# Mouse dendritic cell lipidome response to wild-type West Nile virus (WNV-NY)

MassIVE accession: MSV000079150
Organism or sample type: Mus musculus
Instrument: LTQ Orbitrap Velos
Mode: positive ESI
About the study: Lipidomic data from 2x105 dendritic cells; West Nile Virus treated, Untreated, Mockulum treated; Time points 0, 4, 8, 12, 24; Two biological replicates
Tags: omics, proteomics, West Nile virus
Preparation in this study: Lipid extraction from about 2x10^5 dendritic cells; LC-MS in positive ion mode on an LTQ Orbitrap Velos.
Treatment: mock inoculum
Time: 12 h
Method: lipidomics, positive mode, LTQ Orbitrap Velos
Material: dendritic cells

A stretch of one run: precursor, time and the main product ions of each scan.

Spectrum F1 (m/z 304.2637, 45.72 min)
ProductMz: 286.2250; 262.2296; 287.2356; 163.1139; 289.3149; 178.1050; 220.1124; 261.2695; 247.9626; 269.0721
RA: 100; 66; 44; 41; 34; 31; 30; 22; 12; 11

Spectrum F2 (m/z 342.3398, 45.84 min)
ProductMz: 325.3301; 324.2904; 297.2812; 300.3099; 307.3094; 267.2088
RA: 100; 19; 5; 5; 4; 2

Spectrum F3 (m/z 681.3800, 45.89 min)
ProductMz: 622.3970; 621.2994; 625.3385; 664.6182; 663.6179; 628.4838; 519.4795; 195.0922; 566.3958; 369.2813
RA: 100; 21; 13; 11; 10; 9; 9; 8; 7; 7

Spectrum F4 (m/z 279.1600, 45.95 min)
ProductMz: 167.0387; 223.1132; 149.0556; 205.1366; 261.2664; 215.2213; 262.2364; 187.0949; 225.0970; 244.2351
RA: 100; 84; 36; 34; 27; 16; 14; 12; 5; 4

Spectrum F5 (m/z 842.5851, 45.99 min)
ProductMz: 786.6223; 782.3352; 825.4712; 404.2172; 762.5990; 826.4983; 824.6119; 504.6808; 701.6000; 424.4328
RA: 100; 40; 38; 37; 37; 34; 31; 30; 29; 28

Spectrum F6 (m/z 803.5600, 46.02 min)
ProductMz: 413.2904; 219.2063; 220.1948; 786.4553; 221.2188; 730.5957; 203.1708; 414.2320; 747.4128; 204.1358
RA: 100; 47; 31; 28; 7; 4; 3; 3; 2; 2

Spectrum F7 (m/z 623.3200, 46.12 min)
ProductMz: 623.3220; 434.1604; 435.1632; 433.1575; 147.1179; 244.9991; 377.0948; 378.0968; 148.1214; 189.1653
RA: 100; 20; 11; 11; 3; 2; 2; 2; 2; 1

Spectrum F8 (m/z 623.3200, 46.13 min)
ProductMz: 567.2715; 434.1762; 433.1483; 417.1562; 566.2770; 511.2103; 510.2131; 435.1660; 336.1703; 378.1110
RA: 100; 84; 54; 50; 38; 33; 28; 24; 10; 9

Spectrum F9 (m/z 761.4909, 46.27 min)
ProductMz: 219.1157; 744.3834; 184.0724; 688.5090; 632.2782; 576.3060; 520.2551; 203.2036; 716.4996; 220.0147
RA: 100; 22; 14; 13; 7; 4; 4; 4; 3; 3

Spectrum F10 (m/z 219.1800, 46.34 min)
ProductMz: 141.0015; 105.0456; 203.1447; 95.0500
RA: 100; 15; 13; 12

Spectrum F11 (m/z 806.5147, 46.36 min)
ProductMz: 806.5134; 370.1765; 588.3455; 184.0747; 152.0078; 219.1758; 241.1582; 195.0379
RA: 100; 19; 14; 11; 5; 4; 4; 1

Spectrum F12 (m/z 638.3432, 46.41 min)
ProductMz: 582.2501; 526.1873; 581.2469; 525.1846; 394.0926; 393.0899; 453.1013
RA: 100; 26; 13; 9; 8; 7; 2

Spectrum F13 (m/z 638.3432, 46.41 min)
ProductMz: 582.2827; 621.3339; 581.2266; 583.3140; 526.3021; 622.1887
RA: 100; 81; 15; 6; 5; 3

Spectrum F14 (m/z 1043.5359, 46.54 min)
ProductMz: 858.3220; 914.4147; 802.3171; 913.6732; 857.3627; 859.6576; 1005.4862; 754.1052; 381.3535; 716.5863
RA: 100; 62; 55; 22; 7; 5; 3; 3; 3; 3

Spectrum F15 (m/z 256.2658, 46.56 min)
ProductMz: 238.2072; 239.1436; 228.2614; 172.1275; 221.2561; 177.9173; 202.1934; 224.1838; 241.1119; 179.9948
RA: 100; 72; 31; 31; 26; 15; 13; 12; 11; 10

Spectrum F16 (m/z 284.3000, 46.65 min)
ProductMz: 267.3289; 249.2674; 247.1799; 102.1262; 151.1887; 137.1792; 111.0990; 214.2065; 186.1768; 127.0881
RA: 100; 50; 13; 9; 6; 6; 5; 4; 4; 4

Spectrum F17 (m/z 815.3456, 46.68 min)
ProductMz: 195.0375; 116.9689; 184.0747; 219.1761; 134.9793; 391.9755; 570.6580
RA: 100; 51; 35; 5; 3; 2; 2

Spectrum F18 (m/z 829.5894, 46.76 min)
ProductMz: 219.1262; 784.5117; 812.7410; 771.6285; 770.4714; 811.9077; 745.1570; 655.6289; 769.5922; 612.2068
RA: 100; 11; 10; 10; 9; 8; 5; 4; 4; 4

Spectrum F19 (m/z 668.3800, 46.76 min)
ProductMz: 623.3217; 511.1950; 567.2582; 622.3184; 510.1926; 566.2557; 336.1828; 337.1856; 335.1791
RA: 100; 16; 15; 12; 10; 5; 3; 3; 3

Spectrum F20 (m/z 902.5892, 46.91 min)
ProductMz: 603.5636; 857.6599; 621.5592; 842.4524; 885.7650; 668.4128; 451.0573; 587.1335; 884.7206; 184.0331
RA: 100; 63; 56; 46; 46; 39; 28; 27; 21; 20

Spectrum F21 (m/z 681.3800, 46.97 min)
ProductMz: 622.4901; 681.3885; 621.6136; 663.7063; 652.4774; 672.9003; 646.2108; 625.5638; 664.5623; 523.6343
RA: 100; 55; 23; 21; 12; 10; 10; 9; 9; 8

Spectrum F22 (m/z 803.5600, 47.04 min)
ProductMz: 219.0686; 220.0874; 786.2897; 221.1195; 730.3107; 729.0167; 203.1258; 785.0442; 560.4940; 325.2702
RA: 100; 82; 57; 17; 11; 9; 8; 6; 4; 4

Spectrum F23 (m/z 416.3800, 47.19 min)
ProductMz: 304.2628; 160.8749; 120.8602; 213.2296; 144.8797; 218.1594; 134.9157; 97.1105
RA: 100; 61; 60; 59; 53; 48; 44; 43

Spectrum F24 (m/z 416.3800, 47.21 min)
ProductMz: 371.2308; 361.0591; 416.3828; 305.0839; 215.0896; 164.9762; 279.1243; 229.0565; 147.0498; 304.3585
RA: 100; 60; 12; 10; 7; 5; 5; 5; 5; 4

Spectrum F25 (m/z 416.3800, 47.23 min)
ProductMz: 371.3315; 361.0974; 305.1755; 416.3845; 398.3957; 279.1224; 165.0677; 399.3124; 229.0644; 343.1376
RA: 100; 53; 10; 10; 8; 5; 5; 4; 4; 4

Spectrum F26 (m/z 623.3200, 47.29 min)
ProductMz: 623.3226; 434.1608; 433.1580; 435.1637; 147.1181; 244.9995; 378.0977; 377.0952; 148.1214; 296.1159
RA: 100; 29; 17; 15; 5; 5; 3; 3; 3; 2

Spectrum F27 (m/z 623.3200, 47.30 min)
ProductMz: 434.1531; 567.2976; 433.1721; 417.1577; 566.3218; 511.2013; 510.2080; 435.1589; 272.1979; 337.1842
RA: 100; 91; 62; 59; 42; 35; 31; 28; 11; 11

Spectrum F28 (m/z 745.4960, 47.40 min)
ProductMz: 219.1153; 728.5206; 672.4327; 604.5703; 727.5114; 689.3210; 203.1525; 677.3134; 734.1135; 560.3291
RA: 100; 30; 15; 12; 10; 8; 6; 4; 4; 3

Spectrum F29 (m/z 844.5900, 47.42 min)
ProductMz: 785.5903; 732.5173; 505.0583; 818.3168; 762.6566; 626.3260; 596.0406; 835.9087; 826.7610; 784.7910
RA: 100; 89; 81; 81; 68; 65; 58; 58; 55; 55

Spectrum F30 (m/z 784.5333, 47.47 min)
ProductMz: 184.0901; 729.5210; 767.5909; 725.6556; 599.7140; 766.6682; 566.4789; 346.3054; 347.1937; 565.4911
RA: 100; 34; 27; 22; 18; 12; 9; 8; 7; 7

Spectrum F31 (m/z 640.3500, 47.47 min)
ProductMz: 584.2556; 528.1908; 583.2541; 332.1353; 527.1948; 434.1591; 331.1308; 433.1585; 530.2130; 395.0948
RA: 100; 30; 25; 20; 20; 19; 16; 15; 13; 12

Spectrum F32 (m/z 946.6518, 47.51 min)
ProductMz: 326.3666; 621.3942; 929.6917; 861.7329; 928.7032; 509.2487; 561.5566; 725.6737; 909.7712; 910.7262
RA: 100; 79; 17; 13; 13; 11; 10; 10; 7; 6

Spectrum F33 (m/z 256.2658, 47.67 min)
ProductMz: 256.2633; 228.2676; 202.1869; 239.1458; 199.1262; 186.0609; 137.0780; 180.0077; 100.0949; 176.0505
RA: 100; 15; 12; 9; 7; 6; 6; 5; 5; 5

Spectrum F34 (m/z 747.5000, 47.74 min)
ProductMz: 219.1072; 220.1393; 730.5123; 221.1437; 729.7202; 674.5255; 606.5769; 183.9744; 673.4974; 704.5303
RA: 100; 90; 62; 20; 20; 19; 18; 14; 12; 5

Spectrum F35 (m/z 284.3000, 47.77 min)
ProductMz: 267.3263; 249.2118; 248.3106; 266.2774; 256.2791; 185.1735; 228.2744; 268.2474; 95.1342; 112.0570
RA: 100; 55; 18; 17; 4; 4; 4; 4; 4; 4

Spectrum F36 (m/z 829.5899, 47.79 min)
ProductMz: 219.1168; 203.0881; 812.7178; 784.4072; 728.4880; 811.8718; 448.3412; 611.4003; 365.8544; 820.6071
RA: 100; 11; 5; 4; 4; 3; 3; 3; 3; 3

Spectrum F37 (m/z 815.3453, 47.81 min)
ProductMz: 195.0374; 184.0745; 116.9688; 219.1761; 185.0788
RA: 100; 38; 30; 7; 3

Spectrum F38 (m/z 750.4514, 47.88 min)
ProductMz: 532.2517; 750.4437; 314.0712; 370.1586; 390.2377; 588.4089; 533.2729; 364.2226; 732.6218; 387.3787
RA: 100; 97; 38; 16; 9; 9; 8; 6; 3; 2

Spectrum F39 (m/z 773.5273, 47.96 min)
ProductMz: 219.0425; 756.5032; 730.5968; 184.0959; 673.2417; 754.9670; 203.2238; 713.6858; 717.5450; 632.6232
RA: 100; 20; 19; 17; 16; 16; 15; 14; 13; 12

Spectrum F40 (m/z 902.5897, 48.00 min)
ProductMz: 603.7410; 621.3719; 885.8213; 842.5306; 822.8043; 820.6951; 782.7416; 577.7849; 311.0603; 361.2531
RA: 100; 55; 48; 27; 24; 22; 21; 20; 19; 17

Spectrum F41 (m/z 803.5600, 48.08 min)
ProductMz: 219.1199; 220.1101; 786.5231; 221.1099; 785.8092; 730.4661; 204.1595; 203.1383; 562.3248; 784.6691
RA: 100; 96; 51; 20; 18; 14; 6; 6; 6; 5

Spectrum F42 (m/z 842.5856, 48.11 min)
ProductMz: 824.7427; 787.4669; 624.4337; 784.7821; 823.7839; 627.4199; 585.5743; 657.5419; 560.3052; 785.5989
RA: 100; 41; 38; 35; 31; 21; 20; 20; 16; 16

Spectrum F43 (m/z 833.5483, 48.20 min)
ProductMz: 219.1759; 163.1130; 184.0747; 362.1738; 468.2153; 380.1847; 370.1880; 524.2793; 107.0501; 344.1635
RA: 100; 35; 20; 18; 5; 4; 4; 3; 3; 3

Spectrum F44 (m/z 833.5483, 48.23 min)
ProductMz: 704.3542; 760.3866; 686.3423; 648.3139; 742.3927; 219.1225; 542.3249; 703.0895; 798.4604; 592.3235
RA: 100; 21; 18; 15; 11; 8; 7; 4; 4; 3

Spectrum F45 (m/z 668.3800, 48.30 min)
ProductMz: 623.3215; 511.1945; 510.1927; 622.3173; 567.2576; 280.1197; 454.1279; 336.1826; 279.1163; 455.1314
RA: 100; 32; 20; 12; 9; 6; 6; 6; 5; 5

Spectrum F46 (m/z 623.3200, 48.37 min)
ProductMz: 623.3221; 434.1605; 433.1575; 435.1631; 147.1179; 244.9991; 378.0971; 377.0945; 148.1212; 296.1147
RA: 100; 29; 16; 15; 5; 5; 3; 3; 3; 2

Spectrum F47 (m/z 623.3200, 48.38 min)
ProductMz: 434.1806; 433.1903; 567.3069; 417.1709; 566.3100; 435.1819; 510.2419; 511.2357; 377.1013; 378.0999
RA: 100; 59; 45; 37; 25; 25; 22; 19; 12; 11

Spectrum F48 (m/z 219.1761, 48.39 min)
ProductMz: 141.0146; 163.1254; 203.1710; 201.2321; 191.2086; 135.1124; 123.1020; 106.0860; 144.8752; 77.0435
RA: 100; 41; 36; 21; 19; 16; 11; 10; 10; 10

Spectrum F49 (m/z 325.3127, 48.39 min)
ProductMz: 325.3099; 95.0864; 109.1021; 271.2654; 97.1020; 123.1178; 111.1178; 137.1334; 257.2497; 253.2544
RA: 100; 67; 58; 52; 38; 29; 21; 19; 18; 17

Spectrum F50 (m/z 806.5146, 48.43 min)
ProductMz: 806.5143; 370.1770; 588.3461; 184.0749; 152.0079; 219.1760; 241.1585; 382.1776
RA: 100; 22; 16; 10; 6; 5; 4; 1

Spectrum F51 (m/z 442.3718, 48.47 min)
ProductMz: 387.1172; 442.3708; 353.9854; 106.9650; 188.9260; 416.9185; 224.1277; 306.8374; 353.3310; 105.0827
RA: 100; 8; 4; 4; 4; 4; 3; 3; 3; 3

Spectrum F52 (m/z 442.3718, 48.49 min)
ProductMz: 424.3425; 425.3688; 387.1718; 369.1627; 313.1871; 433.7336; 384.7830; 397.3156; 360.4241; 286.1799
RA: 100; 35; 27; 12; 8; 4; 4; 3; 3; 3

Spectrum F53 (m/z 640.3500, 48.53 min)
ProductMz: 623.4484; 584.3328; 434.2029; 433.2702; 583.3673; 388.3073; 219.1390; 622.5137; 387.2514; 220.2436
RA: 100; 47; 34; 28; 13; 12; 12; 8; 7; 4

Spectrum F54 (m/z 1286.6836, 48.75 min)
ProductMz: 683.2924; 911.2648; 580.3938; 1160.0232; 755.5198; 1077.7385; 1269.0238; 1249.3047; 677.6154; 674.9216
RA: 100; 34; 17; 15; 12; 12; 11; 10; 8; 7

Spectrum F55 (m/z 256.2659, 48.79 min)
ProductMz: 256.2639; 224.2520; 97.0875; 88.1236; 184.2176; 196.2224; 239.1738; 140.0228; 214.2149; 180.0145
RA: 100; 20; 16; 15; 15; 14; 14; 10; 8; 7

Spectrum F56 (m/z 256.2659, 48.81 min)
ProductMz: 238.2747; 228.1310; 197.1048; 57.0746; 180.0302; 198.1556; 176.1541; 222.2329; 135.1358; 241.2818
RA: 100; 26; 14; 13; 13; 12; 10; 9; 8; 8

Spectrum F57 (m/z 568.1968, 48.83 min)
ProductMz: 512.2664; 519.1249; 551.4591; 511.4471; 311.3250; 550.5030; 371.1411; 478.5640; 510.4292; 284.3373
RA: 100; 94; 91; 37; 33; 31; 22; 20; 20; 19

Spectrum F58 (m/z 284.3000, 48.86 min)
ProductMz: 267.2369; 249.2628; 266.2771; 248.2539; 247.2707; 139.0943; 116.1436; 228.2586; 172.1884; 130.1403
RA: 100; 43; 30; 13; 9; 4; 3; 3; 3; 3

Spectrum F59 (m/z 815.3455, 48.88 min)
ProductMz: 195.0375; 116.9688; 184.0746; 219.1759; 185.0777; 125.0005
RA: 100; 59; 48; 8; 3; 3

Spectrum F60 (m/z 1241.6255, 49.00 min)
ProductMz: 621.3981; 910.2485; 1010.9530; 713.6560; 674.7089; 340.8557; 1068.0636; 994.7581; 1224.4121; 735.6334
RA: 100; 60; 45; 41; 34; 31; 29; 29; 28; 27
